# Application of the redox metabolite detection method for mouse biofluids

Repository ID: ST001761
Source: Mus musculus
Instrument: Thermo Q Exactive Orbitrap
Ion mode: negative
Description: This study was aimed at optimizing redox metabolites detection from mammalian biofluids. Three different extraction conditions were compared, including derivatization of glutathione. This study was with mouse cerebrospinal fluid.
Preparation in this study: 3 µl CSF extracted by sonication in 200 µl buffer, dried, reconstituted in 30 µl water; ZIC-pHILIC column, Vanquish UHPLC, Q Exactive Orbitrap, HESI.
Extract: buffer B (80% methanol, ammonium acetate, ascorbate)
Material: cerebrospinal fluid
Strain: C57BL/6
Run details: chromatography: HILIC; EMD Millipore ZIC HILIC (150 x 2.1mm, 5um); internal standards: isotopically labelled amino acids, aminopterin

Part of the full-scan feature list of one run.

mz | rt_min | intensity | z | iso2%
522.109 | 9.23 | 4.3e4 | - | -
538.071 | 9.23 | 3.1e4 | - | -
437.947 | 9.23 | 2.2e4 | - | -
460.110 | 9.23 | 2.2e4 | - | -
263.041 | 9.23 | 1.9e4 | - | -
335.095 | 9.25 | 1.5e5 | 1 | -
257.982 | 9.25 | 1.4e5 | 1 | -
292.059 | 9.25 | 1.0e5 | - | -
544.089 | 9.25 | 5.3e4 | 1 | -
157.014 | 9.25 | 4.8e4 | - | -
270.982 | 9.25 | 3.4e4 | - | -
364.991 | 9.25 | 3.2e4 | - | -
88.988 | 9.25 | 2.9e4 | - | -
184.961 | 9.25 | 2.7e4 | - | -
275.013 | 9.25 | 2.5e4 | - | -
282.071 | 9.25 | 2.1e4 | - | -
377.041 | 9.25 | 2.1e4 | - | -
528.121 | 9.25 | 2.0e4 | - | -
265.164 | 9.25 | 2.0e4 | - | -
481.165 | 9.27 | 5.5e4 | - | -
503.147 | 9.27 | 4.0e4 | - | -
459.170 | 9.27 | 2.3e4 | - | -
416.947 | 9.27 | 2.2e4 | - | -
201.020 | 9.28 | 8.9e4 | - | -
314.117 | 9.28 | 7.8e4 | - | -
154.015 | 9.28 | 7.0e4 | - | -
111.020 | 9.28 | 3.4e4 | - | -
287.041 | 9.28 | 3.0e4 | - | -
93.018 | 9.28 | 2.8e4 | - | -
154.087 | 9.28 | 2.5e4 | - | -
319.079 | 9.28 | 2.4e4 | - | -
391.053 | 9.28 | 2.4e4 | - | -
351.070 | 9.28 | 2.1e4 | - | -
519.111 | 9.28 | 1.9e4 | - | -
357.077 | 9.29 | 6.5e4 | - | -
292.067 | 9.29 | 5.3e4 | 1 | -
329.087 | 9.29 | 1.9e4 | - | -
291.036 | 9.29 | 1.9e4 | - | -
303.081 | 9.30 | 1.2e5 | - | -
166.054 | 9.30 | 1.1e5 | - | -
269.078 | 9.30 | 8.4e4 | - | -
327.036 | 9.30 | 7.3e4 | - | -
344.024 | 9.30 | 7.1e4 | - | -
200.020 | 9.30 | 7.0e4 | - | -
145.068 | 9.30 | 6.4e4 | - | -
239.004 | 9.30 | 6.2e4 | - | -
125.036 | 9.30 | 5.3e4 | - | -
137.035 | 9.30 | 5.0e4 | - | -
183.018 | 9.30 | 4.7e4 | - | -
487.178 | 9.30 | 4.1e4 | - | -
156.030 | 9.30 | 3.8e4 | - | -
168.016 | 9.30 | 3.5e4 | - | -
220.147 | 9.30 | 3.3e4 | - | -
316.981 | 9.30 | 3.2e4 | - | -
315.093 | 9.30 | 3.1e4 | - | -
125.900 | 9.30 | 3.1e4 | - | -
136.974 | 9.30 | 3.1e4 | - | -
335.083 | 9.30 | 3.0e4 | - | -
362.993 | 9.30 | 2.7e4 | - | -
229.044 | 9.30 | 2.6e4 | - | -
303.036 | 9.30 | 2.5e4 | - | -
324.058 | 9.30 | 2.5e4 | - | -
165.997 | 9.30 | 2.4e4 | - | -
477.146 | 9.30 | 2.3e4 | - | -
169.098 | 9.30 | 2.3e4 | - | -
331.031 | 9.30 | 2.2e4 | - | -
298.057 | 9.30 | 2.1e4 | - | -
226.036 | 9.30 | 2.1e4 | - | -
307.115 | 9.30 | 2.1e4 | - | -
566.072 | 9.30 | 2.1e4 | - | -
330.047 | 9.30 | 2.0e4 | - | -
269.212 | 9.30 | 2.0e4 | - | -
169.014 | 9.30 | 2.0e4 | - | -
96.978 | 9.33 | 9.9e4 | - | -
230.039 | 9.33 | 6.5e4 | - | -
225.034 | 9.33 | 5.5e4 | - | -
185.042 | 9.33 | 4.6e4 | - | -
329.078 | 9.33 | 3.9e4 | - | -
128.055 | 9.33 | 3.7e4 | - | -
351.059 | 9.33 | 3.6e4 | - | -
223.010 | 9.33 | 3.5e4 | - | -
166.041 | 9.33 | 3.2e4 | - | -
266.991 | 9.33 | 2.9e4 | - | -
166.015 | 9.33 | 2.5e4 | - | -
375.076 | 9.33 | 1.9e4 | - | -
213.143 | 9.33 | 1.9e4 | - | -
319.027 | 9.34 | 6.3e4 | - | -
102.056 | 9.35 | 4.9e4 | - | -
131.046 | 9.35 | 4.5e4 | - | -
173.020 | 9.35 | 4.4e4 | - | -
397.070 | 9.35 | 3.8e4 | - | -
123.056 | 9.35 | 2.5e4 | - | -
96.009 | 9.35 | 2.3e4 | - | -
187.061 | 9.35 | 2.2e4 | - | -
211.134 | 9.35 | 2.1e4 | - | -
153.031 | 9.35 | 2.0e4 | - | -
239.202 | 9.35 | 1.9e4 | - | -
273.008 | 9.38 | 1.1e5 | 1 | -
241.012 | 9.38 | 3.5e4 | - | -
291.006 | 9.38 | 3.0e4 | - | -
242.052 | 9.38 | 3.0e4 | - | -
188.020 | 9.38 | 2.9e4 | - | -
342.113 | 9.38 | 2.8e4 | - | -
372.956 | 9.38 | 2.6e4 | - | -
288.982 | 9.38 | 2.6e4 | - | -
378.973 | 9.38 | 2.5e4 | - | -
169.124 | 9.38 | 2.3e4 | - | -
274.057 | 9.38 | 2.2e4 | - | -
159.103 | 9.38 | 2.1e4 | - | -
196.011 | 9.38 | 1.8e4 | - | -
257.981 | 9.40 | 1.6e5 | - | -
278.057 | 9.40 | 9.7e4 | - | -
426.938 | 9.40 | 8.9e4 | - | -
313.001 | 9.40 | 5.5e4 | - | -
416.947 | 9.40 | 4.1e4 | - | -
275.013 | 9.40 | 3.4e4 | - | -
259.984 | 9.40 | 3.4e4 | - | -
330.999 | 9.40 | 2.5e4 | - | -
412.948 | 9.40 | 2.4e4 | - | -
121.041 | 9.40 | 2.0e4 | - | -
98.967 | 9.43 | 2.5e4 | - | -
225.186 | 9.43 | 2.0e4 | - | -
318.047 | 9.45 | 6.5e4 | - | -
276.932 | 9.45 | 3.9e4 | - | -
137.036 | 9.45 | 3.6e4 | - | -
363.091 | 9.45 | 2.7e4 | - | -
134.046 | 9.48 | 1.1e5 | - | -
181.014 | 9.48 | 1.1e5 | - | -
125.900 | 9.48 | 3.0e4 | - | -
170.010 | 9.48 | 2.8e4 | - | -
94.978 | 9.48 | 2.1e4 | - | -
156.030 | 9.48 | 2.1e4 | - | -
254.015 | 9.48 | 2.0e4 | - | -
278.057 | 9.50 | 4.0e4 | - | -
228.932 | 9.50 | 1.6e5 | - | -
426.937 | 9.50 | 5.3e4 | - | -
307.989 | 9.50 | 3.3e4 | - | -
155.994 | 9.50 | 3.1e4 | - | -
148.962 | 9.50 | 2.9e4 | - | -
267.015 | 9.50 | 2.7e4 | - | -
157.013 | 9.50 | 2.7e4 | - | -
93.019 | 9.50 | 2.5e4 | - | -
197.958 | 9.50 | 2.4e4 | - | -
155.072 | 9.50 | 2.3e4 | - | -
127.040 | 9.50 | 2.2e4 | - | -
134.973 | 9.50 | 2.0e4 | - | -
306.898 | 9.50 | 2.0e4 | - | -
204.023 | 9.50 | 1.9e4 | - | -
308.981 | 9.50 | 1.9e4 | - | -
122.968 | 9.53 | 1.2e5 | - | -
162.960 | 9.53 | 1.2e5 | - | -
197.009 | 9.53 | 6.0e4 | - | -
137.035 | 9.53 | 3.6e4 | - | -
382.101 | 9.53 | 3.5e4 | - | -
124.988 | 9.53 | 3.5e4 | - | -
105.936 | 9.53 | 3.1e4 | - | -
305.052 | 9.53 | 2.6e4 | - | -
144.976 | 9.53 | 2.2e4 | - | -
151.077 | 9.53 | 1.9e4 | - | -
206.950 | 9.55 | 9.8e4 | - | -
204.913 | 9.55 | 6.5e4 | - | -
103.040 | 9.55 | 3.4e4 | - | -
238.889 | 9.55 | 2.0e4 | - | -
130.999 | 9.55 | 2.0e4 | - | -
88.988 | 9.55 | 1.9e4 | - | -
134.865 | 9.58 | 5.3e4 | - | -
93.019 | 9.58 | 2.9e4 | - | -
136.863 | 9.58 | 2.8e4 | - | -
370.869 | 9.58 | 2.3e4 | - | -
284.099 | 9.58 | 2.2e4 | - | -
218.067 | 9.58 | 2.0e4 | - | -
117.056 | 9.58 | 2.0e4 | - | -
163.025 | 9.58 | 1.9e4 | - | -
278.057 | 9.60 | 1.6e5 | - | -
145.014 | 9.60 | 1.2e5 | - | -
257.982 | 9.60 | 1.1e5 | - | -
273.025 | 9.60 | 7.1e4 | - | -
332.063 | 9.60 | 5.8e4 | - | -
220.008 | 9.60 | 5.5e4 | - | -
323.080 | 9.60 | 5.2e4 | - | -
239.004 | 9.60 | 5.0e4 | - | -
416.084 | 9.60 | 4.6e4 | - | -
317.052 | 9.60 | 4.0e4 | - | -
364.991 | 9.60 | 3.5e4 | - | -
294.180 | 9.60 | 3.3e4 | - | -
157.014 | 9.60 | 3.2e4 | - | -
226.997 | 9.60 | 3.2e4 | - | -
259.984 | 9.60 | 3.1e4 | - | -
293.050 | 9.60 | 2.6e4 | - | -
295.885 | 9.60 | 2.5e4 | - | -
223.024 | 9.60 | 2.5e4 | - | -
234.932 | 9.60 | 2.3e4 | - | -
126.020 | 9.60 | 2.2e4 | - | -
312.914 | 9.60 | 2.2e4 | - | -
107.934 | 9.60 | 2.2e4 | - | -
260.992 | 9.60 | 2.1e4 | - | -
215.020 | 9.60 | 1.9e4 | - | -
308.981 | 9.60 | 1.9e4 | - | -
142.015 | 9.60 | 1.9e4 | - | -
239.202 | 9.60 | 1.9e4 | - | -
297.037 | 9.62 | 1.6e5 | 1 | -
408.079 | 9.62 | 2.7e4 | - | -
188.939 | 9.63 | 1.6e5 | - | -
225.099 | 9.63 | 1.4e5 | 1 | -
130.051 | 9.63 | 3.3e4 | - | -
157.051 | 9.63 | 2.2e4 | - | -
108.042 | 9.65 | 1.6e5 | - | -
232.925 | 9.65 | 1.5e5 | - | -
214.034 | 9.65 | 5.5e4 | - | -
361.042 | 9.65 | 4.3e4 | - | -
278.001 | 9.65 | 3.8e4 | - | -
320.063 | 9.65 | 3.2e4 | - | -
151.056 | 9.65 | 2.8e4 | - | -
138.942 | 9.65 | 2.1e4 | - | -
144.030 | 9.65 | 1.9e4 | - | -
134.049 | 9.68 | 4.5e4 | - | -
235.067 | 9.68 | 3.5e4 | - | -
280.006 | 9.68 | 3.3e4 | - | -
309.174 | 9.68 | 3.1e4 | - | -
198.990 | 9.68 | 2.1e4 | - | -
319.999 | 9.68 | 1.9e4 | - | -
146.046 | 9.70 | 6.3e4 | - | -
179.989 | 9.70 | 2.4e4 | - | -
279.053 | 9.73 | 1.2e5 | - | -
140.978 | 9.73 | 9.7e4 | - | -
107.067 | 9.73 | 5.0e4 | - | -
201.041 | 9.73 | 3.8e4 | - | -
137.987 | 9.73 | 3.6e4 | - | -
170.997 | 9.73 | 2.8e4 | - | -
323.062 | 9.73 | 2.8e4 | - | -
212.020 | 9.73 | 2.7e4 | - | -
251.016 | 9.73 | 2.5e4 | - | -
310.878 | 9.73 | 2.2e4 | - | -
278.057 | 9.73 | 2.1e4 | - | -
334.992 | 9.73 | 2.0e4 | - | -
201.004 | 9.75 | 4.4e4 | - | -
231.060 | 9.75 | 3.5e4 | - | -
125.900 | 9.75 | 3.4e4 | - | -
364.053 | 9.75 | 3.0e4 | - | -
183.103 | 9.75 | 2.6e4 | - | -
77.970 | 9.75 | 2.3e4 | - | -
112.040 | 9.75 | 2.2e4 | - | -
308.063 | 9.75 | 2.0e4 | - | -
199.008 | 9.75 | 2.0e4 | - | -
282.008 | 9.75 | 2.0e4 | - | -
214.049 | 9.78 | 2.5e4 | - | -
132.030 | 9.80 | 4.3e4 | - | -
238.949 | 9.80 | 1.9e4 | - | -
166.999 | 9.83 | 7.5e4 | - | -
199.015 | 9.83 | 5.2e4 | - | -
92.025 | 9.83 | 2.1e4 | - | -
306.985 | 9.85 | 1.3e5 | 1 | 10
159.023 | 9.85 | 1.2e5 | - | -
243.015 | 9.85 | 9.0e4 | 1 | -
257.982 | 9.85 | 9.0e4 | - | -
258.921 | 9.85 | 6.7e4 | - | -
194.940 | 9.85 | 4.6e4 | - | -
116.035 | 9.85 | 4.4e4 | - | -
298.914 | 9.85 | 3.9e4 | - | -
264.987 | 9.85 | 3.6e4 | - | -
202.036 | 9.85 | 3.4e4 | - | -
229.035 | 9.85 | 2.6e4 | - | -
88.988 | 9.85 | 2.0e4 | - | -
90.028 | 9.85 | 2.0e4 | - | -
261.025 | 9.85 | 2.0e4 | - | -
174.089 | 9.88 | 7.3e4 | - | -
234.026 | 9.88 | 6.5e4 | - | -
322.078 | 9.88 | 4.9e4 | - | -
334.897 | 9.88 | 3.6e4 | - | -
192.023 | 9.88 | 3.0e4 | - | -
166.023 | 9.88 | 2.5e4 | - | -
160.025 | 9.90 | 5.1e4 | - | -
123.009 | 9.90 | 3.2e4 | - | -
235.954 | 9.90 | 3.1e4 | - | -
122.033 | 9.90 | 2.7e4 | - | -
111.045 | 9.90 | 2.4e4 | - | -
194.082 | 9.90 | 2.1e4 | - | -
207.139 | 9.90 | 1.9e4 | - | -
131.083 | 9.93 | 7.3e4 | - | -
278.052 | 9.93 | 3.6e4 | - | -
173.082 | 9.93 | 2.7e4 | - | -
196.070 | 9.93 | 2.6e4 | - | -
201.113 | 9.93 | 2.4e4 | - | -
265.164 | 9.93 | 2.2e4 | - | -
153.092 | 9.93 | 1.9e4 | - | -
113.061 | 9.95 | 3.0e4 | - | -
155.072 | 9.95 | 2.1e4 | - | -
112.999 | 9.95 | 2.1e4 | - | -
118.041 | 9.98 | 6.3e4 | - | -
257.982 | 9.98 | 5.9e4 | - | -
154.999 | 9.98 | 2.8e4 | - | -
250.948 | 9.98 | 2.5e4 | - | -
233.924 | 9.98 | 2.5e4 | - | -
182.991 | 9.98 | 2.3e4 | - | -
74.994 | 10.00 | 7.9e4 | - | -
72.993 | 10.00 | 3.0e4 | - | -
93.019 | 10.00 | 2.7e4 | - | -
351.103 | 10.00 | 2.5e4 | - | -
130.999 | 10.00 | 2.4e4 | - | -
306.898 | 10.00 | 2.1e4 | - | -
192.988 | 10.00 | 2.1e4 | - | -
176.057 | 10.00 | 2.0e4 | - | -
244.906 | 10.02 | 3.7e4 | - | -
71.014 | 10.04 | 1.4e5 | - | -
249.034 | 10.04 | 3.9e4 | - | -
158.994 | 10.04 | 3.7e4 | - | -
338.022 | 10.04 | 3.0e4 | - | -
214.036 | 10.04 | 2.2e4 | - | -
127.999 | 10.04 | 2.0e4 | - | -
169.098 | 10.04 | 1.9e4 | - | -
125.061 | 10.04 | 1.8e4 | - | -
261.097 | 10.06 | 2.2e4 | - | -
292.003 | 10.08 | 3.4e4 | - | -
226.018 | 10.08 | 3.1e4 | - | -
74.025 | 10.08 | 3.1e4 | - | -
353.084 | 10.08 | 1.9e4 | - | -
231.015 | 10.10 | 4.7e4 | - | -
268.030 | 10.10 | 1.9e4 | - | -
186.038 | 10.11 | 1.6e5 | - | -
306.986 | 10.11 | 1.5e5 | - | -
426.938 | 10.11 | 5.5e4 | - | -
210.029 | 10.11 | 5.1e4 | - | -
226.031 | 10.11 | 4.7e4 | - | -
245.030 | 10.11 | 3.9e4 | - | -
100.004 | 10.11 | 3.7e4 | - | -
280.905 | 10.11 | 3.3e4 | - | -
232.011 | 10.11 | 3.1e4 | - | -
296.087 | 10.11 | 2.9e4 | - | -
220.014 | 10.11 | 2.5e4 | - | -
204.037 | 10.11 | 2.5e4 | - | -
299.052 | 10.11 | 2.3e4 | - | -
125.024 | 10.11 | 2.0e4 | - | -
225.186 | 10.11 | 1.9e4 | - | -
274.105 | 10.13 | 1.4e5 | 1 | -
219.015 | 10.15 | 4.1e4 | - | -
209.030 | 10.15 | 3.4e4 | - | -
294.135 | 10.15 | 2.9e4 | - | -
93.019 | 10.15 | 2.8e4 | - | -
165.997 | 10.15 | 2.1e4 | - | -
155.994 | 10.15 | 1.9e4 | - | -
131.072 | 10.15 | 1.9e4 | - | -
173.958 | 10.19 | 9.2e4 | 1 | -
184.968 | 10.19 | 3.7e4 | - | -
153.031 | 10.19 | 2.2e4 | - | -
400.869 | 10.19 | 2.1e4 | - | -
144.976 | 10.19 | 2.0e4 | - | -
96.009 | 10.19 | 1.9e4 | - | -
396.961 | 10.21 | 1.5e5 | 1 | -
257.982 | 10.21 | 8.4e4 | - | -
416.948 | 10.21 | 2.6e4 | - | -
307.989 | 10.21 | 1.9e4 | - | -
222.915 | 10.22 | 1.5e5 | - | -
174.955 | 10.22 | 6.6e4 | - | -
148.962 | 10.22 | 4.1e4 | - | -
320.896 | 10.22 | 4.1e4 | - | -
155.947 | 10.22 | 3.2e4 | - | -
188.955 | 10.22 | 2.7e4 | - | -
256.891 | 10.22 | 2.7e4 | - | -
346.878 | 10.22 | 2.5e4 | - | -
350.871 | 10.22 | 2.5e4 | - | -
144.030 | 10.22 | 2.5e4 | - | -
137.987 | 10.22 | 2.1e4 | - | -
257.925 | 10.22 | 1.8e4 | - | -
180.958 | 10.26 | 1.2e5 | - | -
262.908 | 10.26 | 8.0e4 | - | -
328.880 | 10.26 | 5.2e4 | - | -
220.936 | 10.26 | 3.3e4 | - | -
235.954 | 10.26 | 3.1e4 | - | -
149.097 | 10.26 | 2.9e4 | - | -
93.019 | 10.26 | 2.8e4 | - | -
394.852 | 10.26 | 2.8e4 | - | -
124.040 | 10.26 | 2.8e4 | - | -
352.895 | 10.26 | 2.4e4 | - | -
153.092 | 10.26 | 2.2e4 | - | -
138.942 | 10.26 | 2.2e4 | - | -
211.134 | 10.26 | 2.2e4 | - | -
134.961 | 10.26 | 2.1e4 | - | -
123.056 | 10.26 | 2.1e4 | - | -
360.889 | 10.26 | 1.9e4 | - | -
294.904 | 10.28 | 4.5e4 | - | -
111.009 | 10.30 | 1.6e5 | - | -
246.930 | 10.30 | 8.0e4 | - | -
187.061 | 10.30 | 2.2e4 | - | -
295.885 | 10.30 | 2.0e4 | - | -
166.958 | 10.30 | 2.0e4 | - | -
112.988 | 10.30 | 1.9e4 | - | -
188.020 | 10.33 | 3.1e4 | - | -
197.958 | 10.33 | 2.0e4 | - | -
158.976 | 10.37 | 2.9e4 | - | -
93.019 | 10.37 | 2.6e4 | - | -
336.899 | 10.37 | 2.5e4 | - | -
269.013 | 10.39 | 6.0e4 | - | -
261.029 | 10.41 | 3.2e4 | - | -
124.988 | 10.41 | 3.0e4 | - | -
103.040 | 10.41 | 2.7e4 | - | -
121.041 | 10.41 | 2.5e4 | - | -
111.045 | 10.41 | 2.2e4 | - | -
259.921 | 10.41 | 2.0e4 | - | -
228.052 | 10.43 | 2.6e4 | - | -
86.025 | 10.44 | 1.3e5 | - | -
